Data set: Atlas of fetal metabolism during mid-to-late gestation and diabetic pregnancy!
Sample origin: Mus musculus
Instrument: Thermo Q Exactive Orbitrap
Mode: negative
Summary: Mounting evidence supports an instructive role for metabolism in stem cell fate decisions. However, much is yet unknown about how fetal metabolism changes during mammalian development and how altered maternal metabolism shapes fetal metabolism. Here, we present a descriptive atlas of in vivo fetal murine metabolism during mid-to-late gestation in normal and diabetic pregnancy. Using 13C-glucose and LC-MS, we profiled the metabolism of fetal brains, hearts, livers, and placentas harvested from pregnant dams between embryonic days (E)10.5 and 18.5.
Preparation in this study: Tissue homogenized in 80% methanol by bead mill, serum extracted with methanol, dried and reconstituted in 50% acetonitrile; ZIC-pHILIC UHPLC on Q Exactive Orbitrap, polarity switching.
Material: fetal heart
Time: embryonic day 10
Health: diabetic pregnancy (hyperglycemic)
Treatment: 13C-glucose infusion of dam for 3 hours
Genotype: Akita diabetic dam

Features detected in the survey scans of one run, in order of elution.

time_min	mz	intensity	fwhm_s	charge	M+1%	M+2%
18.22	256.9260	6.4e5	43	-	-	-
18.22	772.2423	6.3e5	24	2	54	-
18.22	719.2604	6.2e5	30	2	133	-
18.22	294.8507	6.2e5	28	-	-	-
18.22	462.8666	6.0e5	37	-	-	-
18.22	866.7147	6.0e5	24	-	-	-
18.22	400.7841	5.7e5	28	-	-	-
18.22	100.9961	5.6e5	21	-	-	-
18.22	674.7952	5.6e5	24	-	-	-
18.22	855.7227	5.6e5	24	-	-	-
18.22	780.7583	5.3e5	28	-	-	-
18.22	229.0237	5.3e5	18	-	-	-
18.27	228.9308	1.4e8	43	1	2	1
18.27	400.8665	1.1e8	37	1	5	2
18.27	294.9026	1.0e8	40	1	3	2
18.27	334.8952	8.6e7	37	1	4	2
18.27	100.9841	6.6e7	53	1	1	1
18.27	347.8846	4.3e7	30	1	5	-
18.27	367.8808	3.7e7	30	1	5	-
18.27	312.9133	2.5e7	37	1	3	2
18.27	506.8301	2.3e7	34	1	7	3
18.27	144.9740	2.1e7	40	1	2	1
18.27	824.7228	1.5e7	30	1	9	5
18.27	546.8227	1.0e7	34	1	7	5
18.27	718.7585	9.0e6	27	1	9	2
18.27	559.8121	7.2e6	24	1	8	-
18.27	665.7764	6.3e6	24	1	11	-
18.27	579.8079	5.4e6	30	1	9	-
18.27	314.8989	4.5e6	30	1	4	-
18.27	685.7711	4.3e6	24	1	10	-
18.27	165.9720	4.2e6	27	-	-	-
18.27	100.0001	3.9e6	34	-	-	-
18.27	348.3863	3.8e6	30	2	52	-
18.27	183.9826	3.7e6	27	-	-	-
18.27	368.3824	3.2e6	30	2	56	-
18.27	738.7536	2.9e6	24	1	11	-
18.27	356.9029	2.6e6	40	-	-	-
18.27	526.8255	2.3e6	30	1	8	-
18.27	205.9646	2.3e6	24	-	-	-
18.27	440.8844	1.8e6	37	1	7	-
18.27	271.9370	1.6e6	18	-	-	-
18.27	295.4042	1.5e6	37	-	-	-
18.27	844.7192	1.5e6	24	1	17	-
18.27	590.8125	1.5e6	30	-	-	-
18.27	707.7673	1.2e6	24	-	-	-
18.27	758.7499	1.2e6	27	-	-	-
18.27	877.7045	1.2e6	24	1	19	-
18.27	696.7760	1.2e6	24	-	-	-
18.27	613.2959	1.1e6	28	-	-	-
18.27	643.7946	1.0e6	24	-	-	-
18.27	754.0795	9.5e5	18	-	-	-
18.27	897.7017	9.3e5	24	-	-	-
18.27	139.9926	7.6e5	27	-	-	-
18.27	983.6683	6.9e5	18	-	-	-
18.27	732.0902	6.6e5	21	-	-	-
18.27	122.9613	6.4e5	31	-	-	-
18.27	767.4120	6.4e5	21	-	-	-
18.27	789.4012	6.1e5	21	-	-	-
18.27	686.2738	6.0e5	30	2	74	-
18.27	739.2565	5.8e5	21	2	55	-
18.27	568.8305	5.8e5	28	-	-	-
18.27	633.2913	5.8e5	24	2	70	-
18.27	950.6837	5.3e5	24	-	-	-
18.32	188.9380	1.2e8	46	1	2	-
18.32	162.9587	4.8e7	25	1	1	1
18.32	440.8589	3.2e7	37	1	5	3
18.32	206.9487	3.1e7	46	1	3	2
18.32	184.9666	2.6e7	53	-	-	-
18.32	612.7943	2.6e7	30	1	8	3
18.32	140.9766	2.2e7	53	1	1	1
18.32	272.9209	1.5e7	43	1	4	2
18.32	277.9238	9.0e6	37	-	-	-
18.32	484.8485	7.1e6	37	1	6	4
18.32	930.6869	6.8e6	30	1	12	5
18.32	378.8847	5.4e6	37	1	5	3
18.32	401.3682	3.6e6	30	1	5	-
18.32	343.8952	3.4e6	34	1	5	-
18.32	453.8485	3.2e6	30	1	8	-
18.32	771.7404	3.2e6	24	1	11	-
18.32	791.7364	2.0e6	24	1	14	-
18.32	96.9867	1.9e6	50	-	-	-
18.32	293.9189	1.8e6	37	1	11	-
18.32	601.8035	1.4e6	24	-	-	-
18.32	449.8592	1.3e6	30	-	-	-
18.32	389.8759	1.2e6	37	-	-	-
18.32	82.9732	1.2e6	21	-	-	-
18.32	666.2783	1.1e6	24	2	65	-
18.32	122.9807	1.1e6	37	-	-	-
18.32	560.3141	1.1e6	28	2	56	-
18.32	760.7500	9.5e5	24	-	-	-
18.32	683.4372	8.9e5	24	-	-	-
18.32	383.8876	8.6e5	37	-	-	-
18.32	228.8961	7.4e5	24	-	-	-
18.32	813.7317	7.3e5	24	-	-	-
18.32	91.6375	7.2e5	30	-	-	-
18.32	970.6770	6.5e5	24	-	-	-
18.32	400.9531	6.5e5	37	-	-	-
18.32	864.7111	6.4e5	24	-	-	-
18.32	310.9340	6.0e5	37	-	-	-
18.32	860.0437	6.0e5	15	-	-	-
18.32	311.9295	5.7e5	18	-	-	-
18.32	182.9985	5.3e5	24	-	-	-
18.37	166.9560	4.0e7	53	1	2	-
18.37	171.9590	1.4e7	46	-	-	-
18.37	237.9312	3.9e6	43	-	-	-
18.37	253.9262	2.3e6	37	-	-	-
18.37	359.8904	1.7e6	34	-	-	-
18.37	187.9540	1.7e6	46	-	-	-
18.37	228.9693	1.2e6	43	-	-	-
18.37	188.9667	1.1e6	37	-	-	-
18.37	147.9613	1.0e6	43	-	-	-
18.37	100.9950	8.4e5	15	-	-	-
18.37	749.7586	7.5e5	30	-	-	-
18.37	294.9591	7.1e5	37	-	-	-
18.37	204.9693	6.5e5	46	-	-	-
18.37	334.9609	5.7e5	40	-	-	-
18.42	122.9498	8.4e5	33	-	-	-
18.42	228.8904	8.4e5	12	-	-	-
18.42	122.9618	6.5e5	46	-	-	-
18.48	188.9304	6.6e5	46	-	-	-
18.52	188.9085	9.4e5	43	-	-	-
18.52	122.9515	9.2e5	53	-	-	-
18.52	100.9732	6.9e5	37	-	-	-
18.52	620.7816	6.8e5	18	-	-	-
18.52	673.7634	5.8e5	18	-	-	-
18.52	188.9689	5.5e5	25	-	-	-
18.58	355.8716	3.4e6	19	1	9	-
18.58	408.8535	3.2e6	19	1	10	-
18.58	375.8677	2.5e6	19	1	10	-
18.58	840.6967	1.2e6	19	-	-	-
18.58	734.7323	7.6e5	16	-	-	-
18.58	188.9475	5.7e5	25	-	-	-
18.58	567.7992	5.6e5	15	-	-	-
18.58	946.6607	5.3e5	19	-	-	-
18.63	456.8329	3.4e6	25	1	5	8
18.63	522.8041	2.5e6	22	1	6	7
18.63	628.7683	1.9e6	19	1	8	9
18.63	562.7964	1.3e6	22	-	-	-
18.68	416.8405	9.0e6	28	1	6	6
18.68	350.8689	8.7e6	29	1	4	7
18.68	500.8226	1.2e6	25	-	-	-
18.68	363.8586	1.1e6	19	1	15	-
18.68	293.8977	7.2e5	29	-	-	-
18.68	383.8549	5.6e5	22	1	20	-
18.74	310.8767	1.3e7	29	1	4	6
18.74	394.8586	8.2e5	29	-	-	-
18.74	328.8869	6.7e5	29	-	-	-
18.74	644.7422	6.7e5	22	-	-	-
18.74	278.9285	6.0e5	44	-	-	-
18.74	578.7706	5.9e5	22	-	-	-
18.79	244.9049	1.8e7	29	1	2	7
18.79	432.8142	3.6e6	23	1	5	12
18.79	288.8948	3.0e6	32	1	4	7
18.79	472.8065	1.3e6	23	1	4	17
18.79	538.7780	1.1e6	26	-	-	-
18.79	187.9330	1.1e6	29	-	-	-
18.79	222.9227	8.7e5	33	-	-	-
18.79	372.8766	7.9e5	29	-	-	-
18.79	516.7961	7.8e5	23	-	-	-
18.79	253.9052	5.9e5	29	-	-	-
18.79	424.8275	5.4e5	23	1	32	-
18.84	204.9121	2.9e7	33	1	2	6
18.84	138.9400	1.7e7	33	1	1	7
18.84	182.9301	1.0e7	33	1	2	7
18.84	260.8789	5.0e6	26	1	2	13
18.84	326.8504	4.6e6	23	1	4	14
18.84	200.9407	3.2e6	36	1	3	8
18.84	366.8427	3.1e6	26	1	4	14
18.84	156.9506	2.1e6	33	-	-	-
18.84	178.9327	1.3e6	30	-	-	-
18.84	146.9848	1.2e6	33	-	-	-
18.84	448.7882	1.1e6	23	1	6	21
18.84	212.9568	9.9e5	36	-	-	-
18.84	410.8326	5.6e5	26	-	-	-
18.90	116.9581	1.3e7	44	1	1	7
18.90	220.8861	6.3e6	29	1	2	14
18.90	160.9479	4.1e6	23	1	2	7
18.90	304.8686	1.6e6	26	1	4	13
18.90	139.9740	1.2e6	43	-	-	-
18.90	154.9139	9.2e5	33	-	-	-
18.90	342.8242	9.0e5	23	-	-	-
18.90	382.8167	8.2e5	26	-	-	-
18.90	276.8527	5.7e5	26	-	-	-
18.95	72.9682	3.1e6	36	-	-	-
18.95	198.9040	1.6e6	30	-	-	-
18.95	95.9842	1.0e6	47	-	-	-
19.06	100.9841	2.5e7	30	-	-	-
19.88	122.9661	9.5e5	82	-	-	-
19.88	188.9381	6.3e5	99	-	-	-
20.47	228.9309	5.6e5	85	-	-	-
21.71	94.9916	5.2e5	45	-	-	-
22.86	283.2634	1.6e6	23	1	20	2
23.80	182.9628	1.0e7	43	-	-	-
23.85	135.9436	7.7e5	57	1	3	39
24.04	182.9628	1.0e7	28	-	-	-
24.04	135.9436	7.7e5	25	1	3	39
24.81	182.9628	1.1e7	57	-	-	-
26.86	182.9628	1.1e7	98	-	-	-
27.15	182.9628	1.1e7	38	-	-	-
